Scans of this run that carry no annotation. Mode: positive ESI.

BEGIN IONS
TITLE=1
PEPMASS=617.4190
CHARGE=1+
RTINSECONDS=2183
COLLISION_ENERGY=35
221.1343 10
225.0998 5
233.1364 4
337.2364 4
364.2909 4
391.3928 5
505.4390 3
519.3768 5
525.2972 100
533.4168 4
543.4301 9
581.4400 9
598.7717 11
599.4537 75
END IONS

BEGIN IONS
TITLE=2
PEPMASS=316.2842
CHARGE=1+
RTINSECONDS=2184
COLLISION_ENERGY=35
106.0507 5
255.2903 100
271.0258 2
298.1917 5
299.1063 2
END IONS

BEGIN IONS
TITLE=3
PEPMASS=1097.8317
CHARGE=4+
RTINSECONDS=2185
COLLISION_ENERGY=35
1028.3597 34
1064.4070 12
1065.2152 100
1150.6643 13
1151.5483 34
1200.5278 35
1229.1196 20
1229.7694 18
1321.4720 12
1322.2412 24
1370.5134 28
1371.3278 33
1404.9613 24
1405.8615 17
END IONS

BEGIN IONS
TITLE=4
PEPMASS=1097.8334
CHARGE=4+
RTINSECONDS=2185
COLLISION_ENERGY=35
1028.2080 14
1028.8701 23
1064.7053 13
1065.4426 100
1151.1323 24
1151.8025 15
1200.1724 14
1200.9978 11
1229.4652 30
1321.9358 21
1370.5825 17
1371.3715 40
1405.0594 16
1405.9169 15
END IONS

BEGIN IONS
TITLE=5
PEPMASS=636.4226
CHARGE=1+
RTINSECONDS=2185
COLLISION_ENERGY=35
495.3959 10
618.3465 100
END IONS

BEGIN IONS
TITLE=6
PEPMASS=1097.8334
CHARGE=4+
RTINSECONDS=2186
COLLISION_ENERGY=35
425.2687 20
911.5402 16
939.9363 17
983.8262 23
1047.7004 33
1067.5638 15
1069.4370 16
1070.3053 7
1113.2543 100
1120.5321 31
1150.7299 79
1228.7595 47
1348.0360 36
END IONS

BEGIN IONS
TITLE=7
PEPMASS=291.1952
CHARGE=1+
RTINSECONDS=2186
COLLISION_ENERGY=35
111.1361 6
135.1656 6
151.1679 17
161.1305 5
179.0783 13
189.1561 10
197.0980 100
207.2425 54
215.1851 7
217.2045 8
231.1837 6
233.1933 57
255.2558 9
273.1136 19
END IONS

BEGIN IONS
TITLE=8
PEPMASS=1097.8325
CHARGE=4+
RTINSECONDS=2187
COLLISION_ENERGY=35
1028.3540 32
1065.2992 100
1113.5151 12
1151.3918 38
1199.9397 12
1200.5968 12
1229.1163 27
1229.8896 16
1292.0033 8
1321.7723 20
1322.5690 11
1370.3141 14
1371.0952 36
1405.0939 26
END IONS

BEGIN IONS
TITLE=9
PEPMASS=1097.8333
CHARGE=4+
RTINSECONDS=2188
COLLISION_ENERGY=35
1028.4292 38
1065.2159 100
1113.4481 14
1150.7242 10
1151.4576 28
1199.8691 9
1200.5823 17
1229.0408 18
1229.7377 14
1322.0953 31
1370.4449 18
1371.1361 23
1404.9349 16
1405.7900 13
END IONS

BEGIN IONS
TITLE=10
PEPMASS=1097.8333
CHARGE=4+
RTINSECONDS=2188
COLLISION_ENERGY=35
558.9092 21
827.1727 14
933.6038 13
987.3942 14
1064.3756 100
END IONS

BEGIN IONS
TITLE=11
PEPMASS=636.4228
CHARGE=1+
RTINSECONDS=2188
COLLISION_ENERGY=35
495.3973 10
618.4013 100
END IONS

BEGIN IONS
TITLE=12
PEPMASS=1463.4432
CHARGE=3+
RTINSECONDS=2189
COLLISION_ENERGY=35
807.2714 50
1033.5604 45
1107.0630 88
1269.6111 50
1339.2795 83
1348.2875 66
1407.6691 45
1446.0833 52
1452.6488 80
1610.3207 57
1669.6772 100
1716.9355 51
1726.0513 48
1953.6335 64
END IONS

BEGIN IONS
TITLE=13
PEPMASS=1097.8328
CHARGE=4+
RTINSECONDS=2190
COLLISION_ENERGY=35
1028.4871 44
1064.5747 14
1065.1895 100
1066.0681 10
1151.0541 22
1151.6785 22
1199.9072 13
1200.6147 21
1229.2429 26
1321.8470 30
1322.5531 10
1370.6311 41
1371.4338 25
1405.6188 34
END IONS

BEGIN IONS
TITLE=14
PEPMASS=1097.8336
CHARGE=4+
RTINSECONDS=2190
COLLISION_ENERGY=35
1028.2732 22
1064.5464 9
1065.2367 100
1066.2372 7
1113.5184 11
1151.3860 30
1200.3041 22
1229.2791 28
1322.1732 23
1370.5260 25
1371.2545 30
1404.9723 15
1405.6688 15
1419.8569 7
END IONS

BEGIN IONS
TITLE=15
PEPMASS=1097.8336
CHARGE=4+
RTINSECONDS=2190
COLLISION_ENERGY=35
552.6414 21
719.5420 20
917.2302 21
952.2957 21
962.3530 23
973.4158 22
1053.1624 48
1080.4249 24
1199.6766 100
1228.6471 58
1280.5681 23
1348.2654 25
1404.1770 34
1970.8253 19
END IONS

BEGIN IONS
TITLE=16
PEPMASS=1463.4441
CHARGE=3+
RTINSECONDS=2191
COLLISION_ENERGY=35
919.1720 57
1005.5372 52
1144.7120 55
1234.8262 63
1376.1102 41
1391.3817 50
1398.9658 40
1404.3301 100
1414.0765 65
1452.5140 65
1563.9197 68
1690.7911 45
1747.0063 56
1903.8630 56
END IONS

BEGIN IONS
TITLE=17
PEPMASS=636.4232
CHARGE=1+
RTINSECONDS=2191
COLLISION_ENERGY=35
495.4819 11
618.3497 100
END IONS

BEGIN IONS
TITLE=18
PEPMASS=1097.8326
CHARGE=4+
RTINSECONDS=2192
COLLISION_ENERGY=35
1028.4906 26
1065.2014 100
1113.4598 13
1151.4567 35
1199.9265 13
1200.7761 21
1229.1776 25
1229.9941 11
1321.7371 18
1322.5114 13
1370.6049 29
1371.3275 23
1404.9026 21
1405.8079 13
END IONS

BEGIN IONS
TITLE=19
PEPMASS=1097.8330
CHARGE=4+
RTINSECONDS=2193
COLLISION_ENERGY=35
1028.1147 18
1028.7156 36
1065.0479 100
1065.6765 98
1113.9121 20
1151.3782 57
1200.4504 46
1229.3450 38
1230.0491 29
1321.6346 29
1322.5643 43
1371.1876 93
1405.2052 25
1405.8406 20
END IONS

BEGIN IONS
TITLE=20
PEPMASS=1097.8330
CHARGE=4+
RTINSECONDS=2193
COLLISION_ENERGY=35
773.7195 15
845.1871 12
1065.9799 35
1324.8474 100
1348.1670 10
1414.6625 62
END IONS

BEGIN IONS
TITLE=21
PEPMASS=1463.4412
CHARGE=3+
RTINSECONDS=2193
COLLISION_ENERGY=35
920.5052 38
1071.6536 43
1270.2091 45
1333.2041 67
1348.8871 55
1396.1670 40
1405.0275 96
1563.8875 55
1570.4908 59
1584.6154 41
1641.0233 40
1670.1598 100
1726.9565 48
1900.9767 68
END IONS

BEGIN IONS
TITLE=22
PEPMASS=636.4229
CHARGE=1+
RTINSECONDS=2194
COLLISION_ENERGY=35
495.4136 9
618.3669 100
END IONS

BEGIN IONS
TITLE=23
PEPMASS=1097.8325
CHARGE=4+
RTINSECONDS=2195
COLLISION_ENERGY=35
1028.1027 17
1028.8616 17
1065.2161 100
1150.8643 15
1151.6415 25
1200.6305 20
1229.1521 21
1229.8777 14
1321.7469 18
1322.4811 13
1370.8209 31
1371.5425 14
1404.9475 17
1405.8163 14
END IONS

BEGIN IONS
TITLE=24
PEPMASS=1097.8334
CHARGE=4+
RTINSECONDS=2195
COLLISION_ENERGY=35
1028.4520 18
1060.5854 6
1064.5094 7
1065.1567 100
1066.3689 7
1080.9229 6
1113.7560 12
1151.4650 31
1200.4099 22
1229.3867 24
1321.7723 24
1370.8859 51
1405.0692 23
1405.8109 9
END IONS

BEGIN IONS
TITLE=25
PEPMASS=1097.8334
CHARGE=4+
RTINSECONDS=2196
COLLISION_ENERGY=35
718.3022 40
744.7029 25
765.0604 50
810.4183 77
936.5007 41
1204.1185 44
1321.2684 100
1360.0579 22
1444.3475 25
1552.3990 48
1645.9454 81
END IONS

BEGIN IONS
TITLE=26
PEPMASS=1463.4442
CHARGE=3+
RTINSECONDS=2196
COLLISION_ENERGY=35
1051.6632 37
1156.7949 52
1301.6289 52
1316.7300 39
1348.8650 31
1350.0566 67
1443.9828 68
1445.8267 43
1580.1588 31
1627.6398 28
1669.5216 100
1670.2123 48
1726.1573 54
1920.4542 41
END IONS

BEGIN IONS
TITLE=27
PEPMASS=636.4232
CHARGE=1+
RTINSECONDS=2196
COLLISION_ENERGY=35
495.4711 11
618.3873 100
END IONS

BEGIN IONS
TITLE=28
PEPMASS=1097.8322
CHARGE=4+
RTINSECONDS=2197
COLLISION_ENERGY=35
1028.5867 29
1064.4720 10
1065.2523 100
1080.6887 8
1113.7725 12
1150.6678 9
1151.4437 35
1200.0571 13
1200.6591 13
1229.5245 31
1321.9203 25
1370.7101 35
1371.4749 21
1405.4902 31
END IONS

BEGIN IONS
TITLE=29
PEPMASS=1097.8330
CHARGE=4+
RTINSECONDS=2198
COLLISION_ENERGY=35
1028.2405 33
1028.9186 8
1064.7034 17
1065.3055 100
1113.6770 14
1150.9609 20
1151.6965 16
1200.4922 22
1229.2729 26
1321.9749 31
1370.7052 35
1371.3186 14
1404.9628 21
1405.7671 15
END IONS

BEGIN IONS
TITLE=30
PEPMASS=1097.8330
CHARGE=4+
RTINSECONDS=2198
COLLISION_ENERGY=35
461.4094 36
803.4573 37
908.2109 10
935.6519 28
977.2346 100
1015.7446 13
1038.3000 17
1069.2231 28
END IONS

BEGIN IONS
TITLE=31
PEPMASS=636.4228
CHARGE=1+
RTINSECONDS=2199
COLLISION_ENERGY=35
495.4102 11
618.3564 100
END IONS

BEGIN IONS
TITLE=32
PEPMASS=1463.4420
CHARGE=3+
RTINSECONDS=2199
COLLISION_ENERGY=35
834.6886 48
889.8885 44
1033.4204 45
1070.2440 52
1150.6406 75
1212.6788 42
1291.4583 38
1292.4640 82
1376.9719 47
1536.8422 40
1599.5049 55
1662.2457 40
1721.9095 73
1736.5247 100
END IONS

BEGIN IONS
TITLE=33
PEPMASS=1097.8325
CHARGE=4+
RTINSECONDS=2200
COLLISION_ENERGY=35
1028.5430 40
1064.6770 51
1065.4369 100
1113.5994 14
1150.9775 26
1151.6886 31
1200.0012 18
1200.7458 23
1229.3521 42
1321.7289 32
1322.6144 18
1370.9515 67
1405.0311 31
1405.8914 16
END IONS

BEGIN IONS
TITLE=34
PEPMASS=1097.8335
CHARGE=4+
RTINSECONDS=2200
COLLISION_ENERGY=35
1028.3696 27
1065.1011 100
1113.5635 11
1151.2905 24
1200.2881 20
1229.4575 35
1291.9034 6
1301.3411 6
1321.7535 22
1322.3842 6
1370.8488 39
1405.0363 20
1405.8556 11
1419.8323 10
END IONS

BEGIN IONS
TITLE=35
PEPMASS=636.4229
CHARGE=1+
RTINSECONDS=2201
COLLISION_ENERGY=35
495.4187 10
618.3403 100
END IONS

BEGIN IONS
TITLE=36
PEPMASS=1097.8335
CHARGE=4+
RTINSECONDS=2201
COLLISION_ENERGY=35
412.3765 29
542.2988 31
698.1083 65
917.0815 39
935.5542 68
951.9902 46
990.9661 59
997.3071 87
1022.7009 100
1060.7502 76
1228.6775 29
1364.9252 29
1370.2797 43
1372.9958 32
END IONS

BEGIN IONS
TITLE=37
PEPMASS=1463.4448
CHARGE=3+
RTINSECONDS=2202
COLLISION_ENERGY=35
788.1366 70
1029.7581 22
1033.7098 43
1150.0431 24
1298.2559 42
1350.4098 28
1393.0935 29
1405.9153 100
1418.8303 46
1575.8209 32
1620.5541 24
1647.9197 43
1670.4017 58
1717.7289 44
END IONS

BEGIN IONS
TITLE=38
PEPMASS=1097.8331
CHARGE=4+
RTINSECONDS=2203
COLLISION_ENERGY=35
1028.6670 42
1064.8987 100
1065.6823 63
1113.4816 18
1151.2051 45
1200.1570 23
1200.8074 12
1229.0208 21
1229.7383 35
1321.7860 40
1322.6292 18
1371.0605 69
1405.4462 38
1419.8744 12
END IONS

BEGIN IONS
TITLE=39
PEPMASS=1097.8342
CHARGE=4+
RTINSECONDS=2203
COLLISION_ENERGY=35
1028.4263 28
1064.5898 12
1065.2893 100
1066.8722 7
1113.6254 17
1151.2534 43
1200.3105 27
1229.5051 31
1291.8796 8
1321.8572 38
1370.4261 22
1371.1384 41
1405.0541 35
1405.8771 17
END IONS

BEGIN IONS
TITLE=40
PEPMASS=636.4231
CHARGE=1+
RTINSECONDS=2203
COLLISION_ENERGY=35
495.3738 10
618.3512 100
END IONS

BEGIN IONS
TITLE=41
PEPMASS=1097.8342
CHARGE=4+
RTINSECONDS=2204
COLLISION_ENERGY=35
733.2690 38
761.2341 44
774.8728 26
819.0038 28
847.9849 34
855.0436 50
898.7811 33
997.1439 24
1050.8799 31
1079.4850 38
1165.3270 67
1175.7587 100
1192.4871 34
1922.2538 44
END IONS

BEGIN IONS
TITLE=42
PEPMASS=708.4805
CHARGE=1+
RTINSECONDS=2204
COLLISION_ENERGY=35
424.3749 7
452.2451 16
478.6821 10
496.3995 10
535.2145 11
567.3002 24
583.3779 7
623.2611 8
649.4465 18
654.1566 11
664.5212 27
665.5344 8
690.2718 100
691.4686 63
END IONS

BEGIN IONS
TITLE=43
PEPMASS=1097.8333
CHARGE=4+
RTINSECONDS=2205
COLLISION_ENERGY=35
1028.2292 26
1028.8981 15
1064.5630 11
1065.2776 100
1113.5200 12
1151.4507 39
1199.9615 13
1200.8350 17
1229.5442 30
1321.8717 26
1322.7421 9
1370.4547 17
1371.2074 34
1405.4052 23
END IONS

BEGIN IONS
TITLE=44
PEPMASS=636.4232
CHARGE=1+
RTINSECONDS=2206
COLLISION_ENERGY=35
495.4286 12
618.3311 100
END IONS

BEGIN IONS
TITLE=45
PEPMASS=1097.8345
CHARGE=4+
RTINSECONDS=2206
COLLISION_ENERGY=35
1028.3845 38
1064.5403 8
1065.1831 100
1113.5323 13
1151.2357 34
1200.1680 20
1200.7866 8
1229.3494 32
1321.6791 24
1322.5156 8
1364.7502 9
1370.8955 53
1405.0697 29
1419.9479 8
END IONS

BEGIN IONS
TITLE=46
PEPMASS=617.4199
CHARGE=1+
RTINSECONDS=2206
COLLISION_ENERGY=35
221.1081 11
225.1234 3
337.3228 3
391.3891 4
431.2720 4
459.2641 3
505.4510 4
507.5696 4
519.3292 3
525.3410 100
533.5447 5
543.4197 9
581.4765 10
599.4221 70
END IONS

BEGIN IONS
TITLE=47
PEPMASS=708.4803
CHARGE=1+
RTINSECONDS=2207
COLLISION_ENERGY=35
358.2967 15
478.3170 22
567.5215 22
631.4479 15
644.6636 12
649.3537 11
662.5557 12
664.4895 34
668.6507 17
676.4836 23
689.6284 32
690.3007 100
691.3839 51
698.8214 20
END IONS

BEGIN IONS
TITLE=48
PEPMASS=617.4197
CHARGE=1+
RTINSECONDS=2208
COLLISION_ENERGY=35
208.1667 11
221.1535 15
225.2200 6
306.0550 11
362.1815 23
380.2147 28
525.3464 100
526.3616 27
543.3872 6
581.3682 11
597.4076 7
598.8391 15
599.4871 51
600.4208 23
END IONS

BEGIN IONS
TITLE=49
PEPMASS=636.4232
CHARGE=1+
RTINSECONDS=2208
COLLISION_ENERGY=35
495.4026 11
618.3578 100
END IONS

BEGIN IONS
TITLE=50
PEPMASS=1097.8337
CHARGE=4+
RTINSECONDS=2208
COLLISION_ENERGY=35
1019.0701 9
1028.2234 28
1057.6516 9
1060.7235 9
1064.9326 100
1065.9565 9
1113.3728 13
1151.0547 49
1200.0691 33
1229.0320 32
1321.7538 56
1348.2736 12
1370.7455 59
1405.0345 37
END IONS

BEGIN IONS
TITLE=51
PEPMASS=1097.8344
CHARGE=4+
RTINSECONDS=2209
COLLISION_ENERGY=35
1028.2964 25
1065.2144 100
1066.3093 7
1080.5125 14
1113.2183 8
1150.8147 18
1151.5537 22
1200.1609 26
1229.3035 28
1321.9265 35
1370.8503 50
1405.1597 26
1405.8971 10
1419.9132 10
END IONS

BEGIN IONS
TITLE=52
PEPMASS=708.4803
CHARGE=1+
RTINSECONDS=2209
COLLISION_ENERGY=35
407.3116 8
452.2936 32
478.3997 9
495.2552 7
496.2845 8
545.9619 13
567.4661 12
610.4427 8
653.0335 8
664.2831 20
675.6533 6
690.3415 100
691.4938 35
699.1202 15
END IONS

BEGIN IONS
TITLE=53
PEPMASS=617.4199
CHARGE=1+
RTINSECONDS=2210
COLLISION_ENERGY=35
208.1757 5
221.1722 18
225.1750 6
362.1869 10
379.7281 4
380.3777 9
525.3596 100
526.3943 32
543.5662 4
563.5272 5
581.4890 10
598.7468 4
599.4676 48
600.4869 17
END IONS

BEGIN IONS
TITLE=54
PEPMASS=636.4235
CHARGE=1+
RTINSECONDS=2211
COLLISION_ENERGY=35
495.4788 10
618.3764 100
END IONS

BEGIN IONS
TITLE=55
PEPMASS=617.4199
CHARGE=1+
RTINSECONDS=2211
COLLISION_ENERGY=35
208.2327 23
221.1486 14
225.1408 8
306.1528 20
362.2744 55
380.2139 62
520.5261 10
525.3523 84
526.3808 89
543.4260 11
581.5099 12
582.4081 11
599.4585 100
600.4205 74
END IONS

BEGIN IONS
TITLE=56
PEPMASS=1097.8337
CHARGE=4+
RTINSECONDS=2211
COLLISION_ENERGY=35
1028.0487 17
1056.8881 11
1064.9930 100
1080.5663 8
1151.2482 38
1200.0793 22
1228.9832 24
1301.3994 13
1321.5094 34
1322.1469 11
1332.9816 7
1370.5612 54
1404.9757 28
1726.4216 6
END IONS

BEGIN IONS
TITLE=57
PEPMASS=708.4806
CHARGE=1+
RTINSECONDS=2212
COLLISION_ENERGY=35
452.2226 19
496.5223 23
527.8845 9
545.9998 6
627.5181 7
655.1998 12
656.7680 8
662.6373 6
663.6648 15
664.5726 15
689.5354 23
690.3672 100
691.3088 26
699.4198 20
END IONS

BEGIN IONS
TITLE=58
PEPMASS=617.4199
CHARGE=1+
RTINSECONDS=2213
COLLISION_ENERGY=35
207.2514 4
208.1962 4
221.1508 15
225.1656 6
306.1604 5
362.3021 12
377.2945 4
380.2850 15
525.3841 100
526.4557 26
581.4188 7
598.7242 7
599.4225 43
600.4992 19
END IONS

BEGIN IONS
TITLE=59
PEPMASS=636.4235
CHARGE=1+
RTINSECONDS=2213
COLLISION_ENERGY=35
495.4333 12
618.3415 100
END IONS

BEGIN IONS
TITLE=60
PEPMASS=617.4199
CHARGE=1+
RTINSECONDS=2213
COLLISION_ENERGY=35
221.1642 17
225.1830 9
306.1105 24
313.3042 7
362.1446 57
380.2473 65
520.5492 10
525.4232 84
526.3832 79
543.4401 13
581.4575 13
582.5611 11
599.4835 100
600.4289 67
END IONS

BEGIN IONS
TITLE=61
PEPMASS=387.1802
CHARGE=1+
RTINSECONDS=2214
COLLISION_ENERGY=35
118.9670 22
127.0631 31
137.0643 7
144.9671 11
185.1659 3
203.0287 5
223.2182 4
233.0814 13
245.0825 11
263.0713 51
265.2220 31
281.0518 100
368.7059 8
369.3556 16
END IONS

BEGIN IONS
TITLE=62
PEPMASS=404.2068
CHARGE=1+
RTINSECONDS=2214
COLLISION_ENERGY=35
386.2747 9
386.9803 100
END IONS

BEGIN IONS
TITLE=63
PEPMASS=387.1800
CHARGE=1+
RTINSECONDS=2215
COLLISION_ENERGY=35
118.9656 25
126.9894 37
137.0615 10
145.0299 12
203.0644 4
223.1687 3
233.0812 13
245.0142 9
262.9532 48
263.9811 4
265.2085 30
281.0409 100
282.1954 4
369.2366 24
END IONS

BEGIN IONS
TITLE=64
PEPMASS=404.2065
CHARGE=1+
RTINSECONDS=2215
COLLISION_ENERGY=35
386.9793 100
END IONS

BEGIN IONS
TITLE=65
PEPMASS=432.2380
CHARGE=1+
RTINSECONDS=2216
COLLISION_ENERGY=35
263.1515 2
265.2076 2
267.0144 4
281.1824 9
369.1230 6
387.0588 100
END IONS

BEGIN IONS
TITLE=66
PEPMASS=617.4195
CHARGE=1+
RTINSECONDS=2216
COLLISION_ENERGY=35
221.1585 12
223.0483 3
225.1202 5
391.2902 3
431.3356 3
459.2566 3
507.3964 3
511.3849 3
519.4888 3
525.3601 100
543.5456 7
563.5092 3
581.4426 10
599.4536 66
END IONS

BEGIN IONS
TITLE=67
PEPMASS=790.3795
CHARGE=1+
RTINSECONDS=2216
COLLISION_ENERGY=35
396.1508 19
470.1923 16
489.4998 12
550.2045 12
647.6321 11
648.3742 27
649.4417 42
695.1251 13
715.6965 14
736.3940 16
753.4207 11
754.4136 24
771.5477 100
772.6061 85
END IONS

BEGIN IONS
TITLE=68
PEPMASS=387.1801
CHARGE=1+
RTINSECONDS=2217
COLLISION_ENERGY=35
119.0523 20
126.9934 33
137.1052 6
144.9543 14
203.1737 4
233.0264 13
245.0626 9
263.0597 51
263.9852 2
265.1911 25
281.0509 100
282.1671 4
283.2260 2
369.1745 17
END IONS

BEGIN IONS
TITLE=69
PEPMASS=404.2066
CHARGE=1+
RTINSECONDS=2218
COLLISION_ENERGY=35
386.9765 100
END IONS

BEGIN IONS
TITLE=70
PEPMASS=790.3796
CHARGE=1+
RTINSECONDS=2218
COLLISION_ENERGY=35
373.2372 12
392.3046 12
403.9224 21
472.0766 21
628.5673 14
648.4694 28
649.4561 23
735.6611 22
736.7786 28
745.5085 15
753.1609 12
754.4678 38
771.3663 46
772.4073 100
END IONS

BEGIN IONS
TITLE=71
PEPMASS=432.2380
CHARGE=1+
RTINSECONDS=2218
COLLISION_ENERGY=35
263.1693 3
265.0872 1
267.2477 4
281.0720 9
369.2492 5
387.0760 100
END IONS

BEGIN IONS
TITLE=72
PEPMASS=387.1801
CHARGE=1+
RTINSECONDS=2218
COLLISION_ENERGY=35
119.0555 35
120.1040 11
127.0296 59
137.0914 13
144.9469 22
233.0358 16
234.1257 15
263.0420 45
264.0605 40
265.0932 29
266.2130 18
280.9888 100
282.1189 79
370.2615 11
END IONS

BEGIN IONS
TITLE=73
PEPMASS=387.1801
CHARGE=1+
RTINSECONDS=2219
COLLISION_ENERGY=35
119.0715 21
127.0234 35
137.0788 9
144.9942 10
203.0804 4
233.0089 16
234.0431 3
244.9968 8
263.0743 49
264.1448 4
265.1079 26
281.0348 100
282.0707 6
369.1238 24
END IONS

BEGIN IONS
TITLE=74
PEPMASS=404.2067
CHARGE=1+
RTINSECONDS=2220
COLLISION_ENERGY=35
369.1916 1
386.9696 100
END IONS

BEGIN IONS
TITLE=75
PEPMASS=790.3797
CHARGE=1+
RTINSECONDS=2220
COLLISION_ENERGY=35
506.4901 12
535.3876 12
596.4218 9
605.2523 9
610.6653 9
628.3264 33
649.4350 53
676.6386 11
736.6371 13
746.6152 22
754.4313 17
771.3199 15
772.4234 100
773.1431 14
END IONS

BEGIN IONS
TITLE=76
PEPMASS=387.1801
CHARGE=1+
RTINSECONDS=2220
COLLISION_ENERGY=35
119.0717 21
120.0947 9
127.0213 57
137.0886 11
145.0918 19
233.0154 12
234.0861 9
245.0875 14
263.0617 55
264.1255 29
265.0860 25
266.1585 18
281.0392 100
282.1403 48
END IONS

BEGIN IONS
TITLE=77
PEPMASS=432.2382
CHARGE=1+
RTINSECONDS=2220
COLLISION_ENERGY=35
263.1146 2
265.2729 1
267.1378 4
281.1562 9
369.3090 6
387.0431 100
END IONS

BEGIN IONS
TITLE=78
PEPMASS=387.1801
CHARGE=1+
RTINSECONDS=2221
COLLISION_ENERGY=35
119.0447 21
126.9842 28
137.1434 7
144.9376 11
203.0264 3
214.8703 3
232.9454 13
245.0776 9
263.0302 42
264.0529 2
265.1518 26
281.1189 100
282.0983 4
369.1421 20
END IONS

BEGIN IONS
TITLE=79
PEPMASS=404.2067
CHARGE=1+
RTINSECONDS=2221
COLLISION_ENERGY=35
386.9735 100
END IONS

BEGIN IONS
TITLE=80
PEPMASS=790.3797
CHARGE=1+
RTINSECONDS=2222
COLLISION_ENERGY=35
304.2968 26
405.3447 20
410.4514 26
508.6757 23
555.5030 35
616.0936 19
648.5296 27
649.4581 79
662.5934 20
672.1702 23
709.2755 23
731.2807 23
754.3499 84
772.4697 100
END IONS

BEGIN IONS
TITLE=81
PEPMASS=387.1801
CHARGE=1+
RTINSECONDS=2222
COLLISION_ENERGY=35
119.0889 29
127.0395 50
128.0320 8
137.0854 14
145.0246 17
233.0591 21
234.0636 9
245.0552 13
262.9131 63
264.0254 32
265.2206 31
266.1936 13
281.0395 100
282.1094 63
END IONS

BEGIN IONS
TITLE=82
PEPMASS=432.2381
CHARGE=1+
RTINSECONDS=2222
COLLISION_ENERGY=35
127.0943 1
263.0414 3
265.1622 1
267.0060 4
281.0354 8
369.2386 5
387.0664 100
END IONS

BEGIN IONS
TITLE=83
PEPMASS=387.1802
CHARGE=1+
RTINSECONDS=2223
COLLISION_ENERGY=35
119.0817 25
127.0650 31
137.0850 8
144.9094 12
173.0690 3
203.0674 6
214.7630 3
232.9951 13
245.0710 12
262.9859 52
265.2095 27
281.0339 100
282.1251 7
369.0892 24
END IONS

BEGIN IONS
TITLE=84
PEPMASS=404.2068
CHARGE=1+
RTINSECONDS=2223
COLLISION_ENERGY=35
386.9026 100
END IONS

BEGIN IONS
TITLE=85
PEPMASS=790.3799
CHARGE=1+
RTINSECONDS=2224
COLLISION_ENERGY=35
372.2038 9
403.8802 16
413.3248 6
448.1888 7
535.0939 9
597.3324 10
628.4299 12
647.5397 13
648.4900 11
649.4441 35
711.2776 7
718.7338 7
754.1019 21
772.2914 100
END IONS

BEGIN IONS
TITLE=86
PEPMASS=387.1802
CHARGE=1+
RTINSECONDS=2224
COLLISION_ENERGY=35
119.0085 33
120.0781 11
127.0305 61
137.0157 15
144.9648 19
233.0133 22
234.1185 13
245.0293 19
263.0385 59
264.0450 31
265.0833 27
266.1843 18
281.0753 100
282.1003 70
END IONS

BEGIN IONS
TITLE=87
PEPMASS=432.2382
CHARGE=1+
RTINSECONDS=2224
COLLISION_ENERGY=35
263.1447 4
265.0798 1
267.0299 5
281.0260 8
369.2068 6
387.0895 100
END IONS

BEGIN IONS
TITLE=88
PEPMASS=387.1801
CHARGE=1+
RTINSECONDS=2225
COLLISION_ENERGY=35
118.9702 24
127.0752 28
137.1735 7
145.0629 13
203.0272 3
223.2139 3
233.0116 14
245.1217 11
263.0307 50
264.0573 5
265.0858 27
281.0208 100
282.0511 9
369.2572 19
END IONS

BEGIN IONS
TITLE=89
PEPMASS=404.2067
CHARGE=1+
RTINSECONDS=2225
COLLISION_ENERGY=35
387.0124 100
END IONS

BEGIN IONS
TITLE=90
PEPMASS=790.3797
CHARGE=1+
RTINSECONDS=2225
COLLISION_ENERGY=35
403.9456 50
505.5252 28
609.0757 21
628.1206 42
648.8860 35
649.6157 36
709.3072 25
729.8110 26
736.3691 24
753.5917 20
754.5068 21
770.7985 31
771.6995 66
772.5512 100
END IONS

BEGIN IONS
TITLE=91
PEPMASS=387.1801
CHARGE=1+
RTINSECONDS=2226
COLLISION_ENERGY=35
119.0540 27
126.9760 49
128.1255 12
137.1823 12
144.9711 15
232.9540 11
233.9964 11
245.1024 8
262.9763 54
263.9922 33
265.1514 29
266.1321 20
281.0156 100
282.1817 63
END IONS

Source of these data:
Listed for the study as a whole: Physcomitrium patens, blank sample
Acquired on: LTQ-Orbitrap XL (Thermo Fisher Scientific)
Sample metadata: organism: Physcomitrium patens; strain: Gransden; treatment: 34S treatment; tissue: gametophore
Project: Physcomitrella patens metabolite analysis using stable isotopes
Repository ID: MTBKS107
